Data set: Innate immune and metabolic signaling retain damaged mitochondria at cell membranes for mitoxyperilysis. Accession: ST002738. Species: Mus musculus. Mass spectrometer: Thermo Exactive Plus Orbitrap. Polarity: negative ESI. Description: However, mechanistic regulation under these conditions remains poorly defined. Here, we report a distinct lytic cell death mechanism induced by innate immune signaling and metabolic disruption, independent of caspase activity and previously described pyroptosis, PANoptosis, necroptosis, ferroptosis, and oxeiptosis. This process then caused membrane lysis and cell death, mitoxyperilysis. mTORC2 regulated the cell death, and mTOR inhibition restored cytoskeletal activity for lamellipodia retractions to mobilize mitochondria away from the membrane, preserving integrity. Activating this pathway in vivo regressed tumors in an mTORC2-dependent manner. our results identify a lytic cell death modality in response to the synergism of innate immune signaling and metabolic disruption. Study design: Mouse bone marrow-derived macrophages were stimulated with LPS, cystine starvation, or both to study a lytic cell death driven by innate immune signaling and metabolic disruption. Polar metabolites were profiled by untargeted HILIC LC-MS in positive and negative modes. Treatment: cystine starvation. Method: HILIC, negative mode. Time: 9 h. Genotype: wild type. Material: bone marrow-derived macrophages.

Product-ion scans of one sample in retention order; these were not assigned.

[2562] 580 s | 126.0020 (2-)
50.003: 2
56.980: 100
57.975: 58
83.991: 31
126.002: 29

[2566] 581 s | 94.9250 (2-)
79.957: 19
94.925: 100

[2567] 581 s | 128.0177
57.975: 74
58.976: 3
58.996: 15
74.991: 4
84.045: 9
84.999: 4
86.007: 26
94.030: 4
101.007: 100
128.018: 95

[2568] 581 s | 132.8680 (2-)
71.013: 1
72.993: 1
75.008: 3
132.868: 100

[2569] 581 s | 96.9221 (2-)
55.018: 2
69.034: 1
78.959: 2
79.957: 1
81.953: 3
96.922: 100

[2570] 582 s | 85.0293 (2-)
51.006: 1
60.454: 1
62.590: 1
72.154: 1
74.345: 1
76.823: 1
77.430: 1
85.029: 100
88.116: 1
91.634: 1

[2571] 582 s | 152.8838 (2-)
78.959: 4
92.928: 52
94.925: 100
94.981: 25

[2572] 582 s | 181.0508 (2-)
72.993: 21
119.050: 39
122.976: 7
135.045: 68
137.995: 7
163.040: 100
181.051: 73

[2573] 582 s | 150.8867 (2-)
92.928: 100

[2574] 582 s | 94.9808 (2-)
79.957: 33
94.981: 100

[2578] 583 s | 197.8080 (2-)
69.034: 2
154.124: 3
160.842: 38
162.839: 100
197.808: 80

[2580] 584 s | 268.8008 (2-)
92.928: 100
94.925: 65
150.887: 5
152.884: 10

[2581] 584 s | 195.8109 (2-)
80.965: 4
96.960: 3
124.007: 3
143.904: 2
152.002: 4
158.644: 2
160.842: 100
177.895: 3
189.483: 2
195.811: 66

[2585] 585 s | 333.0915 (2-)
74.007: 3
91.055: 8
122.049: 4
137.072: 9
149.036: 14
171.060: 7
171.093: 6
211.124: 11
227.119: 3
255.114: 100

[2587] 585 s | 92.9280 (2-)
92.928: 100
93.034: 2

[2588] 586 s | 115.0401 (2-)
69.034: 19
71.013: 13
71.050: 33
85.029: 1
97.029: 9
97.931: 3
113.024: 4
115.040: 100

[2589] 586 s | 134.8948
99.926: 1
134.895: 100

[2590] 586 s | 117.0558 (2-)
59.013: 100
71.050: 13
73.029: 25
99.009: 2
99.926: 40
117.056: 49

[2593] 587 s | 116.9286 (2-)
59.013: 24
71.050: 4
73.029: 8
99.009: 1
99.926: 12
116.929: 100

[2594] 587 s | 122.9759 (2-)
64.970: 2
79.957: 61
94.981: 54
122.976: 100

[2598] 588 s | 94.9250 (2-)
79.957: 15
94.925: 100

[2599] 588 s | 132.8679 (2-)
63.584: 1
75.008: 3
132.868: 100

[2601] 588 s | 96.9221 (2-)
78.959: 2
81.953: 4
91.632: 1
96.922: 100

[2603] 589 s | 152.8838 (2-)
78.959: 3
92.928: 51
94.925: 100
94.981: 26

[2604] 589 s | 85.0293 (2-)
51.120: 1
52.891: 1
53.835: 1
55.313: 1
57.670: 1
79.671: 1
85.029: 100
86.698: 1
91.634: 2

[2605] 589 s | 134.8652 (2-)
99.926: 3
134.866: 100

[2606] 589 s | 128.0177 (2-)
57.975: 73
58.976: 4
58.996: 14
59.971: 3
74.991: 5
84.045: 9
84.999: 4
86.007: 26
101.007: 100
128.018: 97

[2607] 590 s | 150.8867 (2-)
92.928: 100

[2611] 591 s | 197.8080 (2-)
160.842: 31
162.839: 100
197.808: 70

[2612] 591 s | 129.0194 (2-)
57.975: 4
59.013: 3
85.029: 100
85.066: 2
102.010: 5
111.045: 2
129.020: 10

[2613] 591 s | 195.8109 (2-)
160.842: 100
195.811: 59

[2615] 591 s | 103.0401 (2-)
73.029: 100
103.040: 23

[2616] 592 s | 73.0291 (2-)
55.018: 9
57.214: 1
58.651: 1
58.831: 1
59.552: 1
66.083: 1
66.379: 1
69.521: 1
73.029: 100
84.907: 1

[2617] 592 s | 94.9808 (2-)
79.957: 30
94.981: 100

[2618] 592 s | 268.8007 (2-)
92.928: 100
94.925: 69
150.887: 5
152.884: 9

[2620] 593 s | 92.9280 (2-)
92.928: 100
93.035: 4

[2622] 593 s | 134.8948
99.926: 1
134.895: 100

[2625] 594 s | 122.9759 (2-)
59.013: 1
64.970: 3
79.957: 64
94.981: 53
122.976: 100

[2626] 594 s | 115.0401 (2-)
59.013: 2
69.034: 14
71.013: 18
71.050: 44
87.056: 1
97.030: 26
97.931: 5
113.025: 3
115.040: 100

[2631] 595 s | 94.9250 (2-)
76.970: 1
79.957: 14
94.925: 100

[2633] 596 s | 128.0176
57.975: 71
58.976: 2
58.996: 14
74.991: 5
84.045: 8
84.999: 4
86.007: 25
94.030: 4
101.007: 100
128.018: 87

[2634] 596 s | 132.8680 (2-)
63.585: 1
75.008: 3
132.868: 100

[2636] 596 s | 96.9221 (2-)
69.034: 1
78.507: 1
78.959: 1
79.957: 1
81.953: 3
85.190: 1
91.632: 1
91.634: 1
92.083: 1
96.922: 100

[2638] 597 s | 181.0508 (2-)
72.993: 20
93.035: 3
119.050: 39
122.976: 4
135.045: 69
137.995: 14
163.040: 100
181.051: 83

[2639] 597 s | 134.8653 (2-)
99.926: 3
134.866: 100

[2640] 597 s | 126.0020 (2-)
50.003: 3
56.980: 100
57.975: 55
65.003: 2
83.991: 27
126.002: 31

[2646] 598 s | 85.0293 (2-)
51.730: 1
54.106: 1
54.659: 1
76.966: 1
79.007: 1
85.029: 100
88.666: 1
94.379: 1
100.210: 2
103.239: 1

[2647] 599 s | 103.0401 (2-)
57.034: 3
73.029: 100
103.040: 26

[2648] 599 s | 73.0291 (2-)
52.036: 1
55.018: 5
57.127: 1
65.016: 1
73.029: 100
78.313: 1
84.734: 1
87.439: 1
88.515: 1
88.806: 1

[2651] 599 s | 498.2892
498.289: 100

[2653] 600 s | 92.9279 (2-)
92.928: 100
93.035: 5

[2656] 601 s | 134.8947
99.926: 1
134.895: 100

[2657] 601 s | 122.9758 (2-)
59.013: 2
64.970: 2
79.957: 60
94.981: 53
122.976: 100

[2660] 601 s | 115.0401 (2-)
59.013: 3
69.034: 14
71.013: 16
71.050: 59
86.500: 2
97.029: 48
97.931: 7
113.025: 2
115.040: 100
125.932: 2

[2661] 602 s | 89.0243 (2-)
51.230: 1
53.375: 1
59.013: 1
68.135: 1
71.013: 3
87.009: 2
89.024: 100
96.894: 1

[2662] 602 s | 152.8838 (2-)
92.928: 50
94.925: 100
94.981: 29

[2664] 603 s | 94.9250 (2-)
76.970: 1
79.957: 13
94.925: 100

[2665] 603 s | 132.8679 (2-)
75.008: 3
132.868: 100

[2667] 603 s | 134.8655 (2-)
99.926: 5
134.866: 100

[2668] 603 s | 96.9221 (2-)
69.034: 1
76.167: 1
76.558: 1
78.959: 3
81.953: 3
88.136: 1
96.922: 100
98.447: 1
102.829: 1

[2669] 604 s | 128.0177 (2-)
57.975: 84
58.976: 5
58.996: 13
74.991: 5
84.045: 9
84.999: 2
86.007: 29
94.030: 3
101.007: 100
128.018: 94

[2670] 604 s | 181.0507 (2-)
72.993: 17
119.050: 33
122.976: 4
135.045: 65
137.995: 11
163.040: 100
181.051: 75

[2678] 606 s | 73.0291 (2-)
55.018: 6
73.029: 100
77.794: 1
82.078: 1

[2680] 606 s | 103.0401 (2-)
57.034: 3
73.029: 100
103.040: 27

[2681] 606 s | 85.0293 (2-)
53.029: 2
61.184: 1
65.020: 2
68.391: 2
82.886: 2
85.029: 100
88.456: 1
89.326: 1
92.956: 2
95.826: 2

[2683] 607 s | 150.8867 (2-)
92.928: 100
123.065: 5

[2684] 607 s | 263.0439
102.884: 14
111.020: 100
148.044: 19
185.076: 29
196.130: 17
217.065: 30
219.246: 15
229.065: 39

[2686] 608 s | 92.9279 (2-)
92.928: 100
93.035: 5

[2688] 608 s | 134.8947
99.926: 1
134.895: 100

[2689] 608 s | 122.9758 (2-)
59.013: 2
64.970: 3
79.957: 60
94.981: 52
122.976: 100

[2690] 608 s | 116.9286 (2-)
59.013: 3
71.050: 5
73.029: 27
99.009: 2
99.045: 1
99.926: 12
116.929: 100

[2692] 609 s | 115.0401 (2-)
59.013: 4
69.034: 13
71.013: 10
71.050: 58
97.029: 100
97.931: 9
115.040: 86

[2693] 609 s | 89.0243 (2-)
58.409: 1
63.925: 1
72.334: 1
77.615: 1
79.034: 1
87.009: 1
89.024: 100
105.500: 1
107.548: 1
108.286: 1

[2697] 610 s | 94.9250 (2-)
76.970: 1
79.957: 10
94.925: 100

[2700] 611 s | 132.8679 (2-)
75.008: 2
132.868: 100

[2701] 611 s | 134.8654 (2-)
99.926: 4
134.866: 100

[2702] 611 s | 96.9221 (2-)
69.034: 1
77.742: 1
78.959: 4
81.953: 3
91.633: 4
96.922: 100
100.325: 1

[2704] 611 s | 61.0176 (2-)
61.018: 100

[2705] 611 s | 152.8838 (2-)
92.928: 45
94.925: 100
94.981: 30

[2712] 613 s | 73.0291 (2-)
51.707: 1
52.259: 1
55.018: 6
65.836: 1
66.123: 1
73.029: 100
82.516: 1
88.070: 1
88.790: 1
89.690: 1

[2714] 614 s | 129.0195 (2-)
59.013: 5
85.029: 100
85.066: 4
111.045: 4
129.019: 12

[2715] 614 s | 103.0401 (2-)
57.034: 3
73.029: 100
103.040: 26

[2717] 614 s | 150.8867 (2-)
92.928: 100
123.065: 9

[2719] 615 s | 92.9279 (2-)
92.928: 100
93.035: 5

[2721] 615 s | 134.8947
99.926: 1
134.895: 100

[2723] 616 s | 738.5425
78.959: 60
168.043: 100
169.047: 10
688.551: 25

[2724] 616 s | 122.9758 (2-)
59.013: 1
64.970: 3
79.957: 59
91.634: 2
94.981: 53
122.976: 100

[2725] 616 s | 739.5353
78.959: 54
168.043: 100
169.047: 4
687.548: 19
689.554: 6

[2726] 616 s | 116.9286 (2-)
59.013: 3
71.050: 3
73.029: 39
99.009: 3
99.926: 11
116.929: 100

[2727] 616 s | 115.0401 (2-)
59.013: 5
69.034: 14
71.013: 17
71.050: 84
73.040: 3
97.029: 98
97.931: 10
115.040: 100
121.488: 3
128.244: 3

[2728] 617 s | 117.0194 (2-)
59.013: 6
71.050: 9
73.029: 100
99.009: 8
99.926: 32
117.019: 33

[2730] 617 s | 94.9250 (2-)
76.970: 1
79.957: 13
94.925: 100

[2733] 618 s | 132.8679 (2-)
75.008: 2
91.632: 1
132.868: 100

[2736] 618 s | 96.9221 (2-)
78.959: 3
79.786: 1
81.812: 1
81.953: 1
91.202: 1
91.633: 1
96.922: 100
99.190: 1
105.541: 1
109.315: 1

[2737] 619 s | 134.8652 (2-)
99.926: 2
134.866: 100

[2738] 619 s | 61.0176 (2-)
61.018: 100

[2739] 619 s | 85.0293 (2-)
58.178: 2
62.605: 2
65.210: 3
69.522: 2
74.889: 2
75.422: 2
85.029: 100
87.854: 2
88.434: 2
96.151: 3

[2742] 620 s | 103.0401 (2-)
57.034: 2
59.013: 5
73.029: 100
103.040: 26

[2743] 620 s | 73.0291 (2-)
55.018: 7
71.077: 1
73.029: 100
83.910: 1

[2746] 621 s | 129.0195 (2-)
57.034: 4
59.013: 6
85.029: 100
85.066: 4
91.634: 3
129.019: 8

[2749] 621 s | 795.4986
92.928: 100
168.043: 3

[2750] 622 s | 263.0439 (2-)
78.387: 12
82.831: 13
111.020: 45
127.088: 57
150.040: 67
171.105: 13
175.091: 23
177.087: 100
179.053: 13
211.792: 13

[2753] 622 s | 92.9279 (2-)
91.632: 3
92.928: 100
93.035: 7

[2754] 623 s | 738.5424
78.959: 60
168.043: 100
169.047: 11
688.551: 27

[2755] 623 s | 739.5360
78.959: 56
168.043: 100
169.047: 4
170.048: 2
687.548: 19
689.554: 6

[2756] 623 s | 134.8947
99.926: 2
134.895: 100

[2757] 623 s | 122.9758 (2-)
59.013: 1
64.970: 3
79.957: 64
94.981: 54
122.976: 100

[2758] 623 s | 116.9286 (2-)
59.013: 3
71.050: 3
73.029: 51
99.009: 5
99.926: 12
116.929: 100

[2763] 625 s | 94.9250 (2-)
79.957: 10
94.925: 100

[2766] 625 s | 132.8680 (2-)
63.584: 1
75.008: 2
132.868: 100

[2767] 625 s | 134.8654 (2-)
99.926: 2
134.866: 100

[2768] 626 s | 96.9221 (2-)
62.706: 1
69.034: 1
76.860: 1
78.959: 5
81.953: 1
82.672: 1
91.632: 6
96.922: 100
106.378: 1
108.805: 1

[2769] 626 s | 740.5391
78.959: 61
168.043: 100
169.047: 13
170.048: 2
688.551: 25
690.558: 4

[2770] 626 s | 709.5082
78.959: 54
168.043: 100
659.515: 25

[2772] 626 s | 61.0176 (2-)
61.018: 100

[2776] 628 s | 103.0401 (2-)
57.034: 4
59.013: 11
73.029: 100
103.040: 30

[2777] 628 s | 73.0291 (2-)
55.018: 6
59.186: 1
67.672: 1
69.104: 1
73.029: 100
75.125: 1
76.428: 1
76.952: 1
81.096: 1
82.783: 1

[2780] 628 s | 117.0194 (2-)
59.013: 7
71.050: 3
73.029: 100
99.009: 11
99.926: 29
117.019: 37
